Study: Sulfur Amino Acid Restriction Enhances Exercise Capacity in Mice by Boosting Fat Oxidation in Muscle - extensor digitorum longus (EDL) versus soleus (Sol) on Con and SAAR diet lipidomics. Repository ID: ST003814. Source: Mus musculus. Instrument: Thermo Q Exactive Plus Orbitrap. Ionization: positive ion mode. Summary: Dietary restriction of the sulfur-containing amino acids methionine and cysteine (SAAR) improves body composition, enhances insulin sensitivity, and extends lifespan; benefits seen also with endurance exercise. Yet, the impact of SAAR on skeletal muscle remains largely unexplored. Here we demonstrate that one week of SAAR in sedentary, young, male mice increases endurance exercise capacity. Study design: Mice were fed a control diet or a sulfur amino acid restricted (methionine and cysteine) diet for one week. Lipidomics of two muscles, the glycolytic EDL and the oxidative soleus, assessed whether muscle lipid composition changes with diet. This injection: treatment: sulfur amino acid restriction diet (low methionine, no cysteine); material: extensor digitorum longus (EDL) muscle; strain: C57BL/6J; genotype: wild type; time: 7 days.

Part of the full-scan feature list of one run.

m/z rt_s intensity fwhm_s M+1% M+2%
779.593 1073 6.5e4 21 - -
520.348 1073 6.5e4 21 - -
538.882 1073 5.6e4 10 - -
903.819 1073 5.4e4 17 - -
280.162 1074 7.8e4 99 - -
699.640 1076 7.0e4 49 - -
430.258 1077 7.3e4 37 - -
970.889 1077 6.7e4 6 - -
586.540 1079 8.9e4 28 - -
744.681 1079 8.2e4 11 - -
506.332 1079 7.2e4 25 - -
892.906 1080 1.2e5 15 - -
847.733 1080 7.4e4 28 - -
890.781 1080 7.3e4 17 - -
560.395 1080 7.2e4 8 - -
357.147 1080 7.2e4 11 - -
822.755 1080 6.3e4 14 - -
394.352 1080 5.5e4 24 - -
327.201 1081 8.0e4 22 - -
432.280 1081 7.5e4 53 - -
518.369 1081 6.8e4 11 - -
731.657 1083 7.3e4 58 - -
716.551 1083 6.9e4 49 - -
795.474 1084 2.3e5 14 44 -
740.711 1084 8.3e4 13 - -
631.516 1084 7.3e4 17 - -
360.208 1086 7.3e4 13 - -
504.353 1086 6.8e4 10 - -
263.237 1086 6.5e4 15 - -
751.412 1086 5.8e4 11 - -
399.347 1087 6.8e4 13 - -
322.318 1087 6.5e4 10 - -
584.561 1089 2.3e5 14 38 -
671.637 1089 7.8e4 15 - -
552.484 1089 6.9e4 27 - -
536.165 1089 6.5e4 24 - -
790.589 1089 6.5e4 39 - -
609.582 1090 1.3e5 14 - -
442.228 1090 1.3e5 241 - -
642.343 1090 1.2e5 191 - -
791.708 1090 1.2e5 49 - -
626.608 1090 9.2e4 8 - -
696.686 1090 9.1e4 8 - -
940.880 1091 1.7e5 13 - -
780.708 1091 7.7e4 13 - -
832.712 1091 7.3e4 10 - -
506.348 1091 6.9e4 8 - -
908.787 1093 1.0e5 27 78 -
696.650 1093 9.9e4 21 - -
664.644 1093 9.2e4 91 - -
534.452 1093 8.3e4 59 - -
269.099 1093 7.0e4 8 - -
318.191 1093 5.8e4 10 - -
429.340 1093 5.7e4 8 - -
421.222 1093 5.5e4 17 - -
699.548 1096 1.5e5 6 - -
681.420 1096 1.2e5 6 - -
724.715 1096 9.7e4 17 - -
671.328 1096 9.2e4 10 - -
701.025 1096 8.1e4 227 - -
736.645 1097 3.4e5 13 50 -
284.294 1097 8.4e4 177 - -
625.576 1097 8.0e4 63 - -
660.352 1097 7.0e4 39 - -
289.293 1097 6.6e4 14 - -
799.768 1097 6.4e4 17 - -
792.708 1098 8.5e4 17 - -
626.591 1098 8.2e4 103 - -
283.282 1098 6.6e4 14 - -
408.368 1098 6.2e4 10 - -
584.473 1098 6.1e4 7 - -
560.395 1098 6.0e4 14 - -
763.469 1098 5.9e4 13 - -
812.488 1100 3.4e5 11 30 -
879.569 1100 9.8e4 7 - -
671.343 1100 8.6e4 17 - -
388.254 1100 7.8e4 52 - -
299.164 1100 7.2e4 24 - -
508.457 1100 6.9e4 55 - -
806.723 1100 6.8e4 18 - -
851.537 1101 9.7e4 10 - -
620.519 1101 6.4e4 7 - -
698.630 1101 6.2e4 11 - -
744.681 1103 8.9e4 13 - -
627.463 1103 8.8e4 13 - -
614.275 1103 8.5e4 46 - -
504.317 1103 6.3e4 20 - -
762.660 1104 1.9e5 15 70 -
689.981 1104 1.1e5 187 - -
492.317 1104 7.3e4 20 - -
280.263 1104 7.1e4 14 - -
898.786 1104 6.5e4 15 - -
558.327 1105 7.1e4 11 - -
913.870 1105 6.8e4 10 - -
536.165 1105 6.0e4 7 - -
266.256 1105 5.8e4 13 - -
500.337 1107 1.2e5 66 - -
648.522 1107 8.7e4 18 - -
488.322 1107 8.6e4 28 - -
708.028 1107 8.5e4 38 - -
